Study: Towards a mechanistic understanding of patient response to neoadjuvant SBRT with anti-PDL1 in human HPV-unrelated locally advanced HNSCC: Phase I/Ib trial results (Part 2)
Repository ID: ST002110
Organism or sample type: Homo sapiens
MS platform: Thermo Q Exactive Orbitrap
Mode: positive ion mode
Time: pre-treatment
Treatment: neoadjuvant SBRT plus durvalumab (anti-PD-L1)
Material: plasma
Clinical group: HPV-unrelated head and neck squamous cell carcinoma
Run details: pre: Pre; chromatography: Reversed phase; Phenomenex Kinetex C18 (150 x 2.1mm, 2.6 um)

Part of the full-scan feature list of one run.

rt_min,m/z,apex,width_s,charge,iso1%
3.07,178.949,1.7e3,7,-,-
3.07,110.522,1.5e3,5,-,-
3.07,815.690,1.4e3,3,-,-
3.08,524.370,1.2e5,11,-,-
3.08,546.352,4.0e4,6,1,26
3.08,82.945,2.5e4,13,-,-
3.08,84.057,9.4e3,4,-,-
3.08,123.971,8.8e3,13,-,-
3.08,526.376,6.8e3,6,-,-
3.08,790.535,3.6e3,7,-,-
3.08,133.063,2.3e3,15,-,-
3.08,468.419,2.1e3,9,-,-
3.08,106.001,1.8e3,3,-,-
3.08,568.337,1.6e3,3,-,-
3.08,221.994,1.2e3,4,-,-
3.09,80.948,8.7e4,8,-,-
3.09,121.974,2.6e4,18,-,-
3.09,96.922,5.4e3,11,-,-
3.09,140.904,5.2e3,2,-,-
3.09,143.118,4.7e3,7,-,-
3.09,138.906,4.6e3,5,-,-
3.09,158.964,3.9e3,4,-,-
3.09,148.993,3.3e3,8,-,-
3.09,112.519,2.8e3,3,-,-
3.09,172.956,2.3e3,10,-,-
3.09,93.057,2.0e3,19,-,-
3.09,791.575,1.8e3,4,-,-
3.10,81.045,8.0e4,2,-,-
3.10,140.082,5.0e4,2,-,-
3.10,99.055,3.0e4,3,-,-
3.10,179.093,1.8e4,3,-,-
3.10,98.071,1.5e4,3,-,-
3.10,132.003,9.7e3,13,-,-
3.10,71.060,8.4e3,3,-,-
3.10,152.082,8.4e3,3,-,-
3.10,139.915,8.0e3,5,-,-
3.10,110.071,7.6e3,2,-,-
3.10,107.967,5.0e3,5,-,-
3.10,123.941,3.4e3,6,-,-
3.10,133.530,3.1e3,16,-,-
3.10,203.933,2.9e3,17,-,-
3.10,138.102,2.8e3,14,-,-
3.10,184.112,2.2e3,17,-,-
3.10,91.504,1.8e3,6,-,-
3.10,104.107,2.0e4,7,-,-
3.10,79.990,7.4e3,7,-,-
3.10,256.263,3.1e3,4,-,-
3.10,112.896,2.8e3,5,-,-
3.10,106.950,1.9e3,7,-,-
3.10,141.913,1.3e3,5,-,-
3.11,340.348,1.8e3,7,-,-
3.12,200.070,3.8e3,15,-,-
3.12,352.357,2.9e3,3,-,-
3.12,132.102,2.4e3,29,-,-
3.12,148.112,2.4e3,17,-,-
3.12,87.092,1.9e3,16,-,-
3.12,214.253,1.4e3,6,-,-
3.13,86.060,2.5e3,6,-,-
3.13,226.159,1.9e3,17,-,-
3.13,384.347,1.6e3,3,-,-
3.13,201.073,1.4e3,4,-,-
3.14,81.045,1.3e5,2,-,-
3.14,113.071,9.2e4,2,-,-
3.14,140.082,7.2e4,2,-,-
3.14,99.055,4.3e4,2,-,-
3.14,95.060,3.5e4,2,-,-
3.14,179.093,3.0e4,2,-,-
3.14,97.076,2.6e4,3,-,-
3.14,98.071,2.0e4,3,-,-
3.14,71.060,1.8e4,2,-,-
3.14,136.087,1.7e4,8,-,-
3.14,110.071,1.1e4,2,-,-
3.14,68.050,6.6e3,4,-,-
3.14,100.039,6.0e3,2,-,-
3.14,88.068,5.5e3,10,-,-
3.14,75.055,5.4e3,6,-,-
3.14,139.087,2.9e3,20,-,-
3.14,102.055,2.6e3,19,-,-
3.14,107.070,2.6e3,8,-,-
3.14,174.090,2.4e3,8,-,-
3.14,168.077,2.1e3,3,-,-
3.14,129.066,2.1e3,19,-,-
3.14,130.050,1.4e3,3,-,-
3.14,70.048,1.2e3,4,-,-
3.15,187.126,3.3e3,16,-,-
3.15,133.033,1.9e3,7,-,-
3.15,172.169,1.7e3,7,-,-
3.15,158.154,5.7e3,10,-,-
3.15,354.373,3.6e3,4,-,-
3.15,228.232,2.2e3,21,-,-
3.15,290.075,1.2e3,6,-,-
3.15,116.071,1.1e3,2,-,-
3.16,172.152,3.7e3,12,-,-
3.16,195.123,2.8e3,3,-,-
3.17,380.209,6.4e3,3,-,-
3.17,796.524,4.6e3,11,-,-
3.17,283.263,3.4e3,2,-,-
3.17,394.353,1.3e3,4,-,-
3.18,99.055,3.0e4,2,-,-
3.18,95.060,2.6e4,3,-,-
3.18,98.071,2.0e4,2,-,-
3.18,152.082,8.0e3,3,-,-
3.18,135.067,4.0e3,4,-,-
3.18,558.295,2.8e3,12,-,-
3.18,333.334,2.6e3,12,-,-
3.18,820.525,2.2e3,6,-,-
3.18,226.035,2.2e3,13,-,-
3.18,299.110,1.8e3,8,-,-
3.19,81.045,7.9e4,2,-,-
3.19,140.082,4.1e4,3,-,-
3.19,71.060,1.1e4,3,-,-
3.19,84.057,8.0e3,4,-,-
3.19,112.021,1.7e3,5,-,-
3.19,252.196,1.6e3,7,-,-
3.20,763.595,2.4e3,16,-,-
3.21,82.945,2.2e4,3,-,-
3.21,144.933,1.5e3,4,-,-
3.22,769.557,6.2e3,14,-,-
3.22,829.554,3.1e3,5,-,-
3.22,550.628,2.2e3,18,-,-
3.22,495.327,1.8e3,5,-,-
3.22,773.588,1.8e3,3,-,-
3.22,753.558,1.8e3,5,-,-
3.22,215.125,1.7e3,14,-,-
3.22,188.979,1.4e3,6,-,-
3.23,520.339,1.1e5,8,1,31
3.23,542.321,3.6e4,12,1,29
3.23,281.164,1.3e4,52,-,-
3.23,811.667,8.8e3,15,-,-
3.23,217.979,6.0e3,17,-,-
3.23,786.658,4.0e3,6,-,-
3.23,732.609,3.4e3,12,-,-
3.23,730.537,2.9e3,7,-,-
3.23,753.588,2.6e3,7,-,-
3.23,285.334,2.3e3,7,-,-
3.23,112.112,2.1e3,16,-,-
3.23,602.277,2.0e3,6,-,-
3.23,767.573,1.9e3,5,-,-
3.23,745.557,1.8e3,6,-,-
3.23,139.050,1.7e3,10,-,-
3.23,781.616,1.7e3,6,-,-
3.23,733.558,1.7e3,4,-,-
3.23,261.130,1.5e3,3,-,-
3.24,224.012,3.4e3,12,-,-
3.24,782.060,2.4e3,17,-,-
3.24,790.621,2.4e3,16,-,-
3.25,123.971,1.3e4,14,-,-
3.25,79.990,8.6e3,4,-,-
3.25,174.957,8.1e3,16,-,-
3.25,122.924,5.5e3,3,-,-
3.25,236.998,5.5e3,13,-,-
3.25,112.896,4.6e3,4,-,-
3.25,130.095,3.4e3,7,-,-
3.25,792.551,3.3e3,17,-,-
3.25,600.280,3.3e3,13,-,-
3.25,752.557,2.9e3,17,-,-
3.25,106.951,2.7e3,5,-,-
3.25,820.583,2.1e3,5,-,-
3.25,112.021,1.7e3,6,-,-
3.25,91.504,1.7e3,4,-,-
3.25,799.668,1.5e3,3,-,-
3.26,140.082,8.9e4,4,1,6
3.26,84.064,6.3e4,19,-,-
3.26,163.098,4.2e4,6,-,-
3.26,179.093,3.8e4,3,-,-
3.26,122.071,3.1e4,3,-,-
3.26,98.071,2.4e4,4,-,-
3.26,136.087,2.2e4,4,-,-
3.26,161.082,2.0e4,5,-,-
3.26,152.082,1.7e4,3,-,-
3.26,120.056,1.2e4,3,-,-
3.26,149.082,1.1e4,3,-,-
3.26,137.082,9.1e3,6,-,-
3.26,110.071,8.4e3,5,-,-
3.26,96.922,7.3e3,5,-,-
3.26,200.093,6.1e3,7,-,-
3.26,135.067,5.0e3,10,-,-
3.26,167.093,5.0e3,6,-,-
3.26,75.055,4.9e3,3,-,-
3.26,117.066,4.8e3,4,-,-
3.26,127.086,3.6e3,10,-,-
3.26,837.618,2.8e3,4,-,-
3.26,862.509,2.7e3,11,-,-
3.26,118.050,2.5e3,5,-,-
3.26,107.070,2.2e3,12,-,-
3.26,730.593,2.1e3,12,-,-
3.26,116.082,1.8e3,5,-,-
3.26,164.998,1.8e3,5,-,-
3.26,137.107,1.7e3,11,-,-
3.26,113.107,1.4e3,5,-,-
3.27,129.958,2.4e3,11,-,-
3.27,178.159,2.3e3,12,-,-
3.27,794.060,2.0e3,7,-,-
3.27,185.989,1.3e3,6,-,-
3.27,121.040,1.2e3,4,-,-
3.27,81.045,1.1e5,4,1,5
3.27,99.055,3.4e4,3,-,-
3.27,100.063,2.5e4,3,-,-
3.27,85.040,2.0e4,6,-,-
3.27,71.060,1.3e4,4,-,-
3.27,68.050,6.4e3,4,-,-
3.27,72.044,6.3e3,5,-,-
3.27,96.056,4.7e3,6,-,-
3.27,107.060,4.0e3,4,-,-
3.27,121.063,3.9e3,4,-,-
3.27,150.066,3.7e3,10,-,-
3.27,102.068,3.3e3,36,-,-
3.27,131.082,3.0e3,5,-,-
3.27,791.538,2.4e3,15,-,-
3.27,86.060,2.2e3,7,-,-
3.27,230.140,1.4e3,4,-,-
3.28,100.039,4.1e3,4,-,-
3.28,604.311,2.5e3,12,-,-
3.28,742.573,2.3e3,14,-,-
3.28,126.102,2.2e3,4,-,-
3.28,112.519,2.0e3,13,-,-
3.29,102.074,2.0e4,54,-,-
3.29,216.923,3.6e3,11,-,-
3.29,839.513,3.5e3,10,-,-
3.29,182.018,1.4e3,3,-,-
3.30,79.021,1.4e3,6,-,-
3.31,809.083,2.9e3,12,-,-
3.33,110.020,2.2e4,31,-,-
3.33,182.985,9.7e3,22,-,-
3.33,186.981,9.2e3,31,-,-
3.33,138.906,9.1e3,12,-,-
3.33,107.967,6.4e3,12,-,-
3.33,429.372,5.9e3,7,-,-
3.33,866.539,5.4e3,7,1,47
3.33,838.509,5.4e3,13,-,-
3.33,179.933,5.2e3,6,-,-
3.33,798.539,4.3e3,8,-,-
3.33,155.154,3.7e3,3,-,-
3.33,833.650,3.2e3,13,-,-
3.33,814.625,3.1e3,13,-,-
3.33,808.075,3.1e3,13,-,-
3.33,98.919,3.0e3,5,-,-
3.33,676.547,3.0e3,6,-,-
3.33,240.232,2.9e3,16,-,-
3.33,106.001,2.9e3,10,-,-
3.33,822.537,2.6e3,4,-,-
3.33,482.404,2.1e3,4,-,-
3.33,184.133,1.9e3,6,-,-
3.33,783.516,1.7e3,5,-,-
3.33,199.015,1.6e3,5,-,-
3.34,84.057,9.2e3,6,-,-
3.34,172.956,5.1e3,16,-,-
3.34,132.035,4.0e3,5,-,-
3.34,741.527,3.0e3,10,-,-
3.34,282.168,2.7e3,34,-,-
3.34,125.084,2.6e3,15,-,-
3.34,807.634,2.6e3,9,-,-
3.34,750.542,2.5e3,5,-,-
3.34,206.894,2.2e3,9,-,-
3.34,776.557,1.7e3,7,-,-
3.34,781.051,1.5e3,4,-,-
3.34,256.152,1.5e3,9,-,-
3.34,711.540,1.5e3,3,-,-
3.35,213.983,5.4e3,9,-,-
3.35,143.981,3.2e3,31,-,-
3.35,98.984,1.2e3,8,-,-
3.36,80.948,1.4e5,14,-,-
3.36,82.945,5.2e4,12,-,-
3.36,121.974,4.3e4,14,-,-
3.36,90.977,3.6e4,16,-,-
3.36,86.096,1.8e4,4,-,-
3.36,132.003,1.4e4,15,-,-
3.36,104.107,1.4e4,6,-,-
3.36,185.983,1.1e4,18,-,-
3.36,154.990,7.3e3,18,-,-
3.36,203.933,6.4e3,13,-,-
3.36,158.964,6.4e3,13,-,-
3.36,140.904,5.5e3,12,-,-
3.36,162.907,5.4e3,6,-,-
3.36,148.993,5.3e3,7,-,-
3.36,840.524,4.1e3,4,-,-
3.36,172.975,3.9e3,10,-,-
3.36,196.865,3.6e3,12,-,-
3.36,231.928,3.2e3,11,-,-
3.36,131.962,3.1e3,10,-,-
3.36,199.180,3.1e3,5,-,-
3.36,744.589,3.0e3,5,1,43
3.36,226.951,2.7e3,13,-,-
3.36,430.376,2.3e3,3,-,-
3.36,760.640,2.0e3,8,-,-
3.36,767.541,1.8e3,9,-,-
3.36,165.925,1.5e3,7,-,-
3.36,102.077,1.5e3,4,-,-
3.36,447.382,1.4e3,3,-,-
3.37,145.985,2.8e5,7,-,-
3.37,105.953,8.9e4,19,-,-
3.37,171.149,2.7e4,72,-,-
3.37,366.373,1.9e4,3,1,20
3.37,215.983,1.4e4,15,-,-
3.37,96.922,1.0e4,9,-,-
3.37,122.924,8.3e3,3,-,-
3.37,160.996,7.1e3,14,-,-
3.37,216.981,6.9e3,12,-,-
3.37,140.986,5.5e3,31,-,-
3.37,359.240,5.2e3,7,-,-
3.37,132.035,4.8e3,3,-,-
3.37,790.535,4.0e3,13,-,-
3.37,112.021,3.9e3,3,-,-
3.37,90.507,3.8e3,13,-,-
3.37,205.017,3.8e3,8,-,-
3.37,163.001,3.8e3,13,-,-
3.37,140.068,3.6e3,17,-,-
3.37,783.068,3.1e3,14,1,58
3.37,152.047,3.1e3,15,-,-
3.37,198.862,3.1e3,9,-,-
3.37,190.902,3.1e3,12,-,-
3.37,835.665,3.0e3,13,-,-
3.37,106.951,3.0e3,5,-,-
3.37,103.095,2.9e3,6,-,-
3.37,175.954,2.8e3,12,-,-
3.37,181.930,2.7e3,12,-,-
3.37,195.993,2.7e3,12,-,-
3.37,89.115,2.7e3,35,-,-
3.37,786.658,2.7e3,5,-,-
3.37,837.615,2.6e3,4,-,-
3.37,148.935,2.6e3,13,-,-
3.37,219.976,2.6e3,15,-,-
3.37,133.033,2.5e3,11,-,-
3.37,762.504,2.5e3,5,-,-
3.37,120.102,2.4e3,11,-,-
3.37,218.978,2.3e3,5,-,-
3.37,144.931,2.0e3,10,-,-
3.37,144.837,2.0e3,4,-,-
3.37,72.081,1.9e3,6,-,-
3.37,167.999,1.6e3,9,-,-
3.37,180.138,1.5e3,4,-,-
3.37,85.067,1.3e3,3,-,-
3.39,284.294,4.7e3,3,-,-
3.39,98.961,2.4e3,5,-,-
3.39,261.131,2.4e3,7,-,-
3.39,225.138,2.3e3,24,-,-
3.39,825.557,2.2e3,4,-,-
3.39,468.419,2.0e3,5,-,-
3.39,230.140,1.6e3,8,-,-
3.39,252.174,1.5e3,7,-,-
3.39,171.943,2.9e3,11,-,-
3.39,224.988,2.3e3,8,-,-
3.39,138.995,2.3e3,31,-,-
3.40,155.118,3.1e3,36,-,-
3.40,158.986,2.1e3,5,-,-
3.41,310.310,3.1e4,3,1,19
3.41,148.987,2.2e3,18,-,-
3.41,103.075,1.7e3,9,-,-
3.42,130.533,4.0e3,10,-,-
3.43,81.045,1.0e5,2,1,5
3.43,140.082,6.4e4,8,-,-
3.43,99.055,4.0e4,3,-,-
3.43,98.071,1.4e4,3,-,-
3.43,71.060,9.1e3,2,-,-
3.43,120.055,9.0e3,2,-,-
3.43,94.052,2.3e3,13,-,-
3.43,185.988,1.4e3,3,-,-
3.44,145.985,2.7e5,3,-,-
3.44,105.953,9.2e4,3,-,-
3.44,171.100,2.5e4,72,-,-
3.44,136.087,1.4e4,7,-,-
3.44,152.082,9.6e3,8,-,-
3.44,174.090,2.9e3,15,-,-
3.44,123.055,2.9e3,11,-,-
3.44,132.056,2.8e3,26,-,-
3.44,494.323,2.2e3,6,-,-
3.44,197.103,2.0e3,9,-,-
3.44,239.149,1.8e3,6,-,-
3.44,544.340,1.6e3,4,-,-
3.44,104.959,5.6e3,14,-,-
3.44,110.522,2.6e3,21,-,-
3.44,229.199,2.0e3,3,-,-
3.44,144.942,1.8e3,9,-,-
3.45,139.915,6.7e3,6,-,-
3.45,160.074,4.0e3,7,-,-
3.45,147.066,3.7e3,4,-,-
3.45,162.102,1.4e3,3,-,-
3.47,638.337,3.2e4,3,1,50
3.47,643.292,2.4e4,2,1,31
3.47,621.310,2.0e4,2,1,38
3.47,724.258,1.8e4,3,1,42
3.47,666.368,1.5e4,3,1,30
3.47,84.057,7.8e3,6,-,-
3.47,134.071,4.2e3,7,-,-
3.47,680.347,3.4e3,2,-,-
3.47,144.838,1.6e3,8,-,-
3.48,135.067,4.4e3,6,-,-
3.48,659.266,4.3e3,4,-,-
3.48,133.063,2.8e3,8,-,-
3.48,195.123,2.3e3,6,-,-
3.48,193.108,2.2e3,7,-,-
3.48,86.060,1.7e3,4,-,-
3.48,125.107,1.5e3,17,-,-
3.48,257.168,1.3e3,5,-,-
3.49,99.055,3.6e4,5,-,-
3.49,98.071,1.8e4,4,-,-
3.49,108.056,7.2e3,4,-,-
3.49,141.085,4.4e3,7,-,-
3.49,123.067,1.8e3,7,-,-
3.50,368.425,3.6e3,27,-,-
